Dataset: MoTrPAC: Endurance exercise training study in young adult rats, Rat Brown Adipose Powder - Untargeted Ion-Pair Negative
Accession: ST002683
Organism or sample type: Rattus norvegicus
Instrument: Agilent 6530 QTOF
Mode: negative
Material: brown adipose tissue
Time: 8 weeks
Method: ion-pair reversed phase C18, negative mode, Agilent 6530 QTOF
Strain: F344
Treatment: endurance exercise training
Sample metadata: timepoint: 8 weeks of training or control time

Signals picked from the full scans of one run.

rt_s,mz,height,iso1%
518,516.011,9.3e3,17
518,885.055,5.0e3,31
518,656.175,4.2e3,42
518,1011.310,2.9e3,58
518,532.044,2.4e3,-
518,970.034,2.0e3,27
519,394.091,3.5e3,-
519,594.971,2.5e3,-
520,130.945,3.4e3,-
521,600.989,3.8e3,-
526,685.966,2.1e3,-
527,381.010,2.4e3,-
529,217.003,5.0e3,-
530,124.984,3.0e3,-
530,219.978,2.8e3,-
530,141.017,2.3e3,-
530,222.953,2.1e3,-
531,143.992,2.9e3,-
532,161.914,3.8e3,-
533,476.093,3.2e3,30
534,280.159,2.5e3,-
536,225.927,3.9e3,-
537,299.006,2.8e3,-
537,245.034,2.6e3,-
537,656.832,2.1e3,-
539,328.046,8.8e3,-
539,413.024,3.3e3,-
540,582.191,7.2e3,25
541,940.198,7.3e3,36
541,980.189,6.6e3,44
541,671.076,3.3e3,-
541,962.183,2.8e3,-
541,734.069,2.8e3,-
541,756.050,2.2e3,-
542,731.100,2.3e3,-
542,677.091,2.2e3,-
543,305.069,4.2e3,-
543,844.359,3.1e3,48
543,306.075,2.3e3,-
544,917.222,2.6e3,85
544,482.103,2.4e3,-
545,667.064,6.8e3,27
545,652.170,2.6e3,32
546,651.093,2.8e3,-
546,607.113,2.1e3,-
547,395.089,1.2e4,17
547,1194.786,6.2e3,99
547,1007.238,5.0e3,50
547,773.197,4.4e3,40
548,1188.256,9.0e3,46
548,1029.220,3.0e3,-
549,485.101,4.0e3,-
549,740.086,3.5e3,-
550,342.006,2.7e3,-
550,598.088,2.5e3,-
550,397.037,2.4e3,-
551,117.020,1.0e4,-
551,279.010,4.3e3,-
551,625.160,3.8e3,-
551,201.996,2.8e3,-
551,272.993,2.5e3,-
551,221.005,2.1e3,-
552,338.067,4.5e3,-
552,214.987,2.2e3,-
553,714.111,2.6e3,-
553,765.160,2.5e3,-
554,536.068,9.6e3,22
554,844.161,7.4e3,41
554,304.061,6.3e3,-
554,1055.197,5.3e3,37
554,1033.215,4.9e3,35
554,341.085,4.7e3,18
554,564.063,4.5e3,-
554,840.170,2.3e3,-
555,632.100,8.0e3,-
555,210.029,7.6e3,-
555,78.960,6.3e3,-
555,654.082,5.5e3,-
555,557.093,4.7e3,-
555,443.046,4.4e3,-
555,718.147,4.3e3,28
555,843.133,3.5e3,-
555,866.143,3.3e3,42
555,865.117,3.2e3,-
555,528.024,2.9e3,-
555,676.063,2.6e3,-
555,295.006,2.5e3,-
555,1077.176,2.3e3,46
555,768.128,2.1e3,-
555,96.970,2.1e3,-
556,399.046,6.8e3,-
556,163.937,2.7e3,-
556,181.947,2.4e3,-
557,1057.196,2.8e3,44
557,1035.212,2.4e3,67
558,846.157,9.0e3,31
558,824.177,6.1e3,33
559,635.123,9.7e3,24
559,783.094,4.9e3,38
559,322.045,3.1e3,-
559,805.077,2.9e3,-
559,960.203,2.4e3,-
560,689.049,5.1e3,-
560,720.100,4.3e3,-
560,798.066,2.7e3,-
560,799.065,2.5e3,-
561,672.008,9.6e3,14
561,1179.196,6.5e3,41
561,1170.125,6.2e3,44
561,626.052,4.3e3,24
561,1192.107,3.9e3,-
561,756.985,3.1e3,-
561,665.098,3.0e3,30
561,1177.197,2.9e3,40
562,622.069,1.1e4,29
562,1153.084,9.8e3,33
562,1175.066,3.9e3,38
562,665.991,3.3e3,-
562,650.030,3.0e3,24
562,912.111,2.0e3,-
563,133.014,4.4e3,-
563,839.092,2.9e3,-
563,289.018,2.5e3,-
564,1010.076,4.1e3,30
565,704.042,4.3e3,30
565,942.590,2.5e3,-
566,706.000,4.5e3,-
566,644.031,4.4e3,22
566,710.060,3.8e3,28
566,953.136,3.7e3,54
566,726.029,2.8e3,-
566,975.119,2.5e3,-
566,791.995,2.4e3,32
567,707.016,8.2e3,28
567,1142.119,7.1e3,30
567,798.012,6.9e3,25
567,729.003,2.5e3,-
568,1015.097,9.3e3,36
568,1037.078,4.5e3,38
568,614.129,4.2e3,37
568,524.112,4.0e3,-
568,1164.100,2.9e3,59
568,882.990,2.7e3,38
568,924.265,2.3e3,53
569,174.041,6.2e3,-
569,408.015,5.3e3,-
569,663.086,4.0e3,21
569,259.019,3.1e3,-
571,698.123,7.3e3,26
571,272.089,2.5e3,-
571,431.033,2.4e3,-
571,112.986,2.3e3,-
572,695.036,4.3e3,-
572,354.043,2.3e3,-
572,299.006,2.0e3,-
573,673.053,8.4e3,21
573,633.127,5.0e3,-
573,610.057,4.0e3,-
574,161.914,3.0e3,-
574,489.074,2.8e3,-
575,703.063,8.2e3,20
575,640.067,6.5e3,27
575,725.047,4.3e3,-
575,225.927,2.4e3,-
576,217.004,3.7e3,-
576,130.945,2.1e3,-
576,141.017,2.1e3,-
577,749.190,2.7e3,29
578,750.002,8.9e3,-
578,1177.155,6.3e3,37
578,834.979,4.0e3,29
578,919.957,2.9e3,-
578,1192.197,2.6e3,49
578,743.985,2.5e3,26
578,828.967,2.3e3,-
578,876.254,2.2e3,42
579,682.128,1.0e4,31
579,1183.082,9.1e3,46
579,659.009,6.4e3,25
579,656.033,4.0e3,40
579,662.050,3.9e3,30
579,905.129,3.7e3,44
579,1170.217,3.6e3,44
579,576.076,3.5e3,-
579,657.991,3.2e3,-
580,1155.086,6.6e3,41
580,382.101,6.3e3,16
580,1177.067,4.5e3,41
581,810.051,7.4e3,36
581,135.030,3.9e3,-
581,751.004,2.2e3,-
582,1001.090,1.1e4,31
582,1023.071,6.4e3,25
582,207.015,3.6e3,-
582,687.051,2.6e3,-
583,962.067,1.0e4,26
583,984.042,8.2e3,27
583,245.022,4.8e3,11
583,242.048,3.2e3,-
583,115.005,3.2e3,-
583,1006.029,2.6e3,-
583,854.055,2.1e3,-
584,487.973,5.2e3,-
584,424.978,2.5e3,24
584,504.079,2.4e3,-
584,678.097,2.3e3,26
584,526.996,2.1e3,-
585,509.955,2.7e3,-
585,766.042,2.3e3,-
586,369.277,4.3e3,29
586,137.038,3.9e3,-
586,849.028,2.4e3,-
587,696.144,1.1e4,32
587,59.015,6.3e3,-
587,195.993,4.4e3,-
588,959.986,1.1e4,31
588,862.020,1.0e4,29
589,670.050,7.7e3,18
589,1057.953,4.5e3,-
589,692.032,4.0e3,29
589,789.998,3.0e3,-
589,940.006,2.7e3,-
590,1001.984,5.9e3,33
590,709.114,2.8e3,-
591,194.928,1.0e4,-
591,904.018,8.1e3,29
591,760.070,3.7e3,27
592,806.049,7.2e3,30
592,800.036,3.4e3,-
592,925.999,2.9e3,-
592,424.126,2.9e3,-
592,1011.181,2.5e3,57
592,768.103,2.2e3,-
593,662.102,9.0e3,30
593,771.077,8.2e3,28
593,1004.113,6.5e3,45
593,540.054,5.2e3,25
593,1026.094,4.5e3,28
593,725.097,4.2e3,26
593,749.096,2.8e3,31
593,891.026,2.3e3,39
594,338.989,6.9e3,-
594,1189.114,3.0e3,-
595,1135.109,9.4e3,51
595,766.021,8.5e3,20
595,523.990,8.2e3,17
595,1089.129,3.6e3,52
595,1129.097,3.5e3,49
595,788.000,3.2e3,-
595,545.974,3.1e3,29
595,1157.093,3.0e3,-
595,973.000,2.5e3,-
595,1111.113,2.1e3,-
596,657.057,7.7e3,23
596,594.062,5.9e3,23
596,441.042,3.7e3,-
596,1043.072,3.5e3,42
596,526.966,3.1e3,-
596,969.099,3.0e3,46
596,525.950,2.3e3,-
596,868.070,2.2e3,-
596,773.086,2.2e3,52
597,532.982,1.1e4,13
597,897.015,1.0e4,27
597,1021.092,1.0e4,35
597,918.998,5.0e3,24
597,530.008,3.0e3,36
597,891.006,2.4e3,-
598,617.960,4.2e3,19
598,780.034,3.2e3,-
598,702.936,2.1e3,-
599,353.005,2.4e3,-
599,553.903,2.1e3,-
600,640.033,3.5e3,-
600,662.014,2.2e3,-
601,275.999,2.8e3,-
602,191.020,8.8e3,8
602,827.127,3.5e3,44
602,609.130,2.5e3,28
603,1111.168,4.8e3,60
604,1089.186,6.9e3,57
604,791.098,3.0e3,-
604,763.097,2.2e3,30
604,389.080,2.2e3,-
604,1133.149,2.1e3,-
605,706.121,7.6e3,26
605,720.143,2.9e3,-
605,666.157,2.3e3,-
606,493.107,8.8e3,20
606,960.177,2.7e3,-
607,938.193,5.7e3,43
607,605.135,4.0e3,-
607,515.088,2.1e3,30
608,443.124,2.8e3,-
608,371.105,2.5e3,20
608,803.838,2.3e3,-
609,668.148,2.6e3,39
609,700.175,2.1e3,61
611,644.146,4.2e3,26
611,540.073,2.2e3,-
612,399.100,8.2e3,18
612,455.096,7.5e3,-
612,964.228,4.3e3,46
612,338.990,2.3e3,-
613,467.182,5.9e3,22
614,633.127,2.1e3,-
615,124.984,5.2e3,-
615,772.159,2.1e3,-
617,326.193,3.1e3,-
618,422.088,2.8e3,28
619,736.192,2.7e3,31
619,143.992,2.4e3,-
621,443.251,2.2e3,-
622,141.017,2.1e3,-
623,345.135,6.7e3,19
623,289.068,2.6e3,-
624,694.129,3.6e3,-
625,285.073,3.3e3,-
625,325.066,2.9e3,-
626,303.083,5.5e3,18
626,653.156,2.2e3,-
627,971.201,2.0e3,36
630,826.787,2.4e3,-
631,316.921,5.7e3,-
631,486.877,5.6e3,-
631,741.809,4.2e3,-
631,225.927,4.1e3,-
631,493.107,2.9e3,-
631,161.914,2.6e3,-
632,130.945,3.4e3,-
632,395.881,2.1e3,-
633,713.258,1.2e4,43
633,798.235,7.8e3,45
633,685.044,5.3e3,-
633,656.832,4.4e3,-
633,512.115,4.1e3,-
633,883.212,4.1e3,48
633,594.050,3.1e3,28
633,968.192,2.8e3,-
633,462.066,2.7e3,21
634,600.067,8.8e3,-
634,401.899,5.3e3,-
634,509.140,3.6e3,30
634,770.023,3.5e3,33
634,795.260,3.2e3,-
634,1081.380,3.2e3,-
634,509.073,2.4e3,-
634,877.196,2.4e3,45
634,530.035,2.3e3,46
634,679.027,2.1e3,-
635,571.854,6.3e3,-
635,231.944,3.5e3,-
635,634.931,2.7e3,-
635,804.886,2.2e3,-
636,443.126,8.7e3,17
636,719.908,2.8e3,-
636,465.107,2.4e3,-
637,612.947,4.5e3,21
637,411.149,2.8e3,-
637,991.114,2.5e3,32
638,877.924,8.6e3,25
638,962.901,5.8e3,-
638,1047.879,2.7e3,-
638,871.905,2.4e3,-
638,1132.856,2.1e3,-
639,701.951,5.0e3,-
639,782.134,4.9e3,35
639,1129.986,4.1e3,-
639,1108.004,4.0e3,42
639,679.968,3.9e3,-
639,786.928,3.8e3,-
639,913.007,2.8e3,-
639,1086.023,2.6e3,49
639,698.983,2.3e3,-
639,919.200,2.2e3,-
639,700.934,2.2e3,-
639,720.968,2.1e3,-
640,1173.950,2.3e3,-
640,897.218,2.2e3,28
641,686.142,4.0e3,40
642,521.984,2.5e3,-
642,832.099,2.3e3,31
643,976.087,8.4e3,37
643,904.105,2.2e3,37
644,1035.173,1.1e4,41
644,885.094,3.4e3,39
644,497.066,3.2e3,38
644,909.664,2.9e3,100
644,506.090,2.1e3,-
645,828.114,3.3e3,47
645,1047.132,2.2e3,44
646,621.038,4.0e3,18
647,1057.155,4.5e3,38
647,1061.064,3.8e3,47
647,1146.041,2.7e3,-
648,934.188,4.4e3,45
648,482.962,4.1e3,17
648,1142.131,2.5e3,38
649,638.030,9.3e3,19
650,782.134,5.7e3,29
